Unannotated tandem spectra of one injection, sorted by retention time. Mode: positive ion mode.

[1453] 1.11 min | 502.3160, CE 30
88.1119 <100>

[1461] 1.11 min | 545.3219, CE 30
131.1176 <100>

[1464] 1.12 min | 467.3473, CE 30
136.1612 <20>
195.0997 <22>
386.2741 <100>
460.7379 <20>

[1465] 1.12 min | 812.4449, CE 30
184.0728 <12>
398.1738 <4>
398.2415 <100>
399.2468 <6>

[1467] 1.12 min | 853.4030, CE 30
184.0735 <23>
217.7533 <6>
329.2779 <5>
367.9675 <6>
437.1923 <55>
438.1967 <100>
439.1991 <82>
440.1996 <37>
846.6113 <5>

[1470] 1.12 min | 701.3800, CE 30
76.9829 <12>
184.0728 <53>
212.1581 <11>
287.1745 <100>
437.1924 <15>
546.5679 <12>
634.2502 <11>

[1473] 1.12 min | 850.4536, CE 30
437.1932 <100>

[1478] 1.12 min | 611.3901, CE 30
87.8320 <7>
163.7788 <6>
284.1855 <26>
529.3110 <36>
611.3909 <100>

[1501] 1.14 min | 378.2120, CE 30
225.7193 <100>

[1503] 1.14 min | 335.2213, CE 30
181.1227 <22>
200.0463 <20>
235.0894 <44>
253.1292 <100>
335.2189 <34>

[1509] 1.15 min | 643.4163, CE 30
184.0735 <35>
186.0461 <21>
216.1244 <43>
229.2631 <40>
275.3460 <21>
467.8315 <20>
643.4133 <100>

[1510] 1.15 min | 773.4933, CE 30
184.0732 <62>
398.2418 <100>
414.1631 <23>
437.1935 <56>
471.3522 <24>
591.8320 <24>

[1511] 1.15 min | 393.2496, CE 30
376.2594 <100>
377.2624 <5>

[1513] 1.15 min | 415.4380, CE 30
119.0855 <100>
120.0886 <6>

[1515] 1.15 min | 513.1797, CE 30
95.9021 <24>
99.0914 <30>
100.1120 <74>
102.0913 <76>
123.1165 <37>
124.9913 <44>
143.0020 <35>
185.0129 <72>
216.1241 <57>
277.0733 <50>
330.9184 <31>
453.1592 <95>
467.7349 <28>
471.1699 <46>
513.1785 <100>

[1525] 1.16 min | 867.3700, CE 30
184.0730 <18>
437.1941 <24>
453.1671 <100>
454.1733 <6>

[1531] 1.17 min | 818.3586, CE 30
113.0594 <100>
173.0956 <14>
184.0740 <12>
191.1076 <4>

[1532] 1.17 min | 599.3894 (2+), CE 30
141.6322 <6>
163.0711 <6>
164.7082 <7>
184.1694 <30>
202.1071 <6>
216.1228 <18>
291.0121 <7>
298.2018 <20>
306.2330 <6>
385.2691 <11>
599.3910 <100>
1013.6089 <7>
1085.4626 <7>

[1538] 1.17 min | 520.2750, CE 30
106.0861 <45>
113.0594 <100>
294.2473 <11>
438.1997 <20>

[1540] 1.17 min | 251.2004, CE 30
61.0620 <67>
81.0701 <90>
128.8897 <62>
136.1418 <58>
165.1275 <100>
251.1966 <70>

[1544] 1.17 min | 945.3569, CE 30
184.0736 <100>
437.1949 <23>
471.1320 <42>
471.6715 <21>
860.7607 <23>

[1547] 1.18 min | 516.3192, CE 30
102.1275 <100>

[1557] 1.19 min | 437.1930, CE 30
303.1203 <1>
437.1931 <100>

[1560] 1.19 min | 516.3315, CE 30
102.1275 <100>

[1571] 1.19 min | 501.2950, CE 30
87.0915 <18>
88.1119 <100>

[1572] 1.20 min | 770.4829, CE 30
108.8670 <13>
184.0735 <100>
330.0965 <13>
356.2810 <38>
414.3329 <14>
437.1908 <20>
508.3387 <14>

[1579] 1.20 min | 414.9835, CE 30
119.0854 <100>

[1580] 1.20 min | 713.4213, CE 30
118.0561 <7>
123.1168 <15>
145.9636 <8>
184.0731 <37>
216.1230 <100>
285.1819 <10>
298.2014 <26>
499.3054 <19>
509.9684 <7>
713.4230 <44>

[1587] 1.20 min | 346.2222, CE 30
70.4652 <81>
83.7388 <87>
104.1554 <92>
285.9268 <100>

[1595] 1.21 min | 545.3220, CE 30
131.1176 <100>

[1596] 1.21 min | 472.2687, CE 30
58.0650 <25>
59.0603 <100>
119.0857 <6>

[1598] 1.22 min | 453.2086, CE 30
66.9756 <39>
194.9558 <37>
283.1118 <100>

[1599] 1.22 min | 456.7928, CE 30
88.1122 <40>
88.9394 <41>
102.0906 <38>
119.0851 <100>
123.0420 <41>
123.1172 <69>
153.8538 <45>
184.1683 <47>
246.1331 <76>
272.1576 <41>
285.1840 <40>
334.7254 <81>
395.2204 <39>
406.7483 <53>
424.0261 <38>
456.7973 <49>

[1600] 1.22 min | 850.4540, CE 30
437.1931 <100>

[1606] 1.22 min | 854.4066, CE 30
91.0703 <4>
101.9652 <3>
184.0734 <13>
437.1931 <55>
438.1968 <100>
439.1992 <81>
440.2013 <29>
500.7097 <4>
574.2262 <4>
733.1001 <5>
797.0052 <4>

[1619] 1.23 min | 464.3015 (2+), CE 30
102.0910 <59>
120.0888 <27>
123.1174 <54>
216.1232 <70>
251.5561 <19>
260.1499 <40>
328.4693 <18>
334.7297 <20>
356.7405 <53>
413.7588 <53>
464.3061 <100>
629.3998 <29>
873.3250 <20>

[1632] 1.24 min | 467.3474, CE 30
61.0821 <33>
75.9490 <38>
88.1121 <36>
166.1588 <40>
184.1698 <88>
185.1736 <43>
195.9947 <38>
214.8621 <33>
237.0319 <35>
385.2676 <43>
386.2734 <100>

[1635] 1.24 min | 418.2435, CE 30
119.0853 <100>
120.0886 <95>
121.0919 <25>

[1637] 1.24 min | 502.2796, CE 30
88.1119 <100>

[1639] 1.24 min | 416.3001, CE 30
119.0853 <100>
120.0886 <61>

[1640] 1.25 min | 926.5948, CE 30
102.9557 <9>
166.1593 <9>
184.0730 <60>
184.1694 <41>
216.1226 <23>
260.1492 <14>
260.9520 <7>
298.2021 <16>
385.2684 <12>
429.2979 <7>
513.1801 <17>
543.3241 <13>
826.4901 <8>
926.5958 <100>

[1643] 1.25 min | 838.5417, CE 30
114.0472 <24>
184.0737 <100>
216.9251 <25>
298.2007 <32>
353.2021 <28>
683.9904 <25>
838.5374 <44>

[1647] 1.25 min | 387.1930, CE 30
88.1120 <44>
104.8894 <14>
175.0159 <21>
184.1697 <24>
331.1331 <19>
332.1318 <100>

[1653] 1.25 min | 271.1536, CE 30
57.4566 <82>
70.5663 <100>
78.3185 <87>
100.2651 <85>
111.0427 <100>

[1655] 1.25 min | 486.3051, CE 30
72.0807 <100>
81.0267 <21>
81.8872 <19>
88.1117 <23>

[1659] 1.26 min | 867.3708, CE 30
184.0730 <23>
185.0753 <3>
238.7915 <3>
437.1937 <14>
453.1675 <100>
454.1727 <4>

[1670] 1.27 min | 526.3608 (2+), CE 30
123.1166 <19>
128.1069 <7>
184.1691 <7>
202.1070 <14>
284.1834 <9>
334.7266 <10>
375.7658 <19>
376.2688 <8>
385.2694 <12>
467.3479 <6>
485.2873 <12>
526.3607 <100>
527.8671 <6>
567.3633 <6>
585.3746 <9>
868.5501 <46>
869.5565 <26>
870.5616 <8>

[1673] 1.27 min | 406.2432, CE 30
60.0808 <100>
88.1121 <97>
113.8821 <87>
123.0800 <99>
222.1983 <89>
289.3399 <83>
387.8758 <98>

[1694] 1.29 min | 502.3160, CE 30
88.1119 <100>

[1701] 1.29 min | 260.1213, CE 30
77.1082 <11>
203.0629 <100>

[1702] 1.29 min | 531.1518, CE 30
86.9987 <43>
88.1120 <46>
116.1070 <68>
119.0853 <100>
129.9611 <37>
133.9326 <34>
170.1538 <90>
209.0104 <67>
263.0022 <46>
293.1114 <40>
302.9595 <36>
442.6918 <38>
469.1160 <57>
471.1289 <58>

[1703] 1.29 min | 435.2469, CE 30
99.0445 <27>
119.0854 <100>
120.0886 <58>
136.0851 <33>
184.0735 <30>
216.8369 <26>

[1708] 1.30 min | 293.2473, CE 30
109.1016 <68>
293.2480 <100>

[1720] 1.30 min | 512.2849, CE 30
88.1120 <100>
104.1059 <54>
133.0865 <76>
184.0730 <58>

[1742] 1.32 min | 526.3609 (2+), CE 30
123.1166 <44>
128.1069 <15>
184.1694 <21>
202.1070 <28>
284.1855 <20>
334.7266 <13>
335.2283 <13>
375.7676 <19>
376.2674 <50>
376.7713 <14>
385.2697 <20>
485.2838 <17>
526.3623 <20>
527.8630 <28>
568.3619 <16>
868.5529 <30>
869.5547 <100>
870.5629 <33>

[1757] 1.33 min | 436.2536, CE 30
71.0492 <57>
264.1966 <57>
303.1215 <100>
372.7680 <51>

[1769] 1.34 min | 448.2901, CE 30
88.1120 <100>
109.0652 <29>
133.0653 <32>
240.0631 <26>

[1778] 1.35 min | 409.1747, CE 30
189.1650 <7>
306.0901 <7>
409.1734 <100>

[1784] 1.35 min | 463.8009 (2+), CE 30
97.0647 <25>
120.0888 <21>
123.0811 <23>
123.1170 <33>
138.2908 <21>
206.1447 <20>
216.1223 <37>
284.6848 <23>
334.7291 <27>
356.7405 <40>
357.2439 <18>
463.8055 <100>
499.1941 <17>
554.5438 <19>

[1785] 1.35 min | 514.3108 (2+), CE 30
123.1166 <82>
159.0658 <19>
184.0740 <24>
202.1077 <27>
216.1221 <96>
284.1859 <19>
306.2003 <18>
334.7296 <38>
335.2274 <21>
346.1508 <20>
356.7007 <28>
360.1658 <44>
406.7506 <42>
407.2510 <21>
514.3099 <100>
585.3822 <20>
729.4197 <31>
843.4462 <38>

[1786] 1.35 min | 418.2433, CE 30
88.1115 <49>
97.0648 <26>
119.0858 <100>
120.0887 <81>

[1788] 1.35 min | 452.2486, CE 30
97.0647 <68>
103.1158 <71>
160.0346 <76>
224.0432 <76>
226.0287 <71>
280.2627 <100>
324.8254 <84>
401.9709 <79>

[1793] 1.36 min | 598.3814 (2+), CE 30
184.1702 <25>
202.1076 <10>
265.1586 <7>
285.1778 <7>
393.3685 <6>
447.7879 <33>
448.2906 <9>
548.3388 <24>
548.8381 <11>
598.3837 <100>
629.3264 <10>
707.6360 <8>
1012.5941 <15>
1014.6380 <8>
1014.9279 <8>

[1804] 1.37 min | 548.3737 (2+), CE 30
119.0868 <7>
129.5536 <8>
143.3582 <8>
146.1177 <18>
146.6289 <8>
184.1708 <7>
202.1081 <8>
225.7485 <8>
286.0180 <8>
327.8392 <7>
397.7828 <13>
483.7890 <7>
498.3308 <11>
548.3734 <100>
634.8977 <8>
648.7411 <8>
912.5837 <14>
913.5717 <9>

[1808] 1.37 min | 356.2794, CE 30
88.1120 <100>
111.0803 <49>
330.2431 <46>
356.2809 <45>

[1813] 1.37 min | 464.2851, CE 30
97.0645 <65>
216.1223 <100>
277.2364 <58>
307.2046 <57>
335.0699 <53>

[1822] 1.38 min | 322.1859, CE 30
57.0334 <85>
88.9556 <72>
89.9062 <95>
99.0439 <100>
123.1167 <90>

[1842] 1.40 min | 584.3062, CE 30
123.1166 <100>
215.2685 <77>
225.8324 <95>
404.4765 <94>

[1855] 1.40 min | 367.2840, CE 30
59.1553 <100>

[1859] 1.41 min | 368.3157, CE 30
123.0801 <46>
270.9945 <38>
274.2543 <45>
283.0119 <39>
292.2616 <56>
332.2966 <68>
350.3065 <100>
359.2052 <41>
368.3196 <68>

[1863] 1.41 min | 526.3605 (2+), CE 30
123.1166 <12>
166.1588 <4>
184.1693 <14>
189.1481 <6>
202.1071 <8>
284.1859 <6>
334.7276 <10>
375.7667 <28>
376.2684 <10>
385.2693 <6>
476.3163 <10>
476.8185 <5>
485.2846 <6>
526.3609 <100>
567.3624 <6>
585.3738 <8>
868.5515 <30>
869.5538 <13>

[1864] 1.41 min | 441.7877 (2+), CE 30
102.0911 <100>
123.1165 <42>
128.1068 <6>
159.0646 <7>
202.1073 <19>
216.1227 <73>
217.1268 <6>
234.1769 <16>
284.1850 <15>
334.7276 <61>
335.2288 <19>
385.2672 <6>
441.7877 <82>
485.2843 <16>
585.3736 <28>
586.3802 <8>
699.4059 <25>
700.4062 <10>

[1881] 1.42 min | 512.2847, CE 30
134.1788 <90>
146.1393 <94>
233.0719 <82>
494.0285 <100>

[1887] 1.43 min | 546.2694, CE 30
88.1122 <10>
115.0390 <6>
119.0852 <100>
279.2889 <6>

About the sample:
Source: Caenorhabditis elegans
Acquired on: Thermo Orbitrap ID-X Tribrid
Method: positive mode lipidomics, C18
Material: whole worms (day 1 adults)
Genotype: wild type
Medium: NGM plates with OP50, 51 mM NaCl
Time: day 1 adult
This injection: sample source: C.Elegans tissue
Project: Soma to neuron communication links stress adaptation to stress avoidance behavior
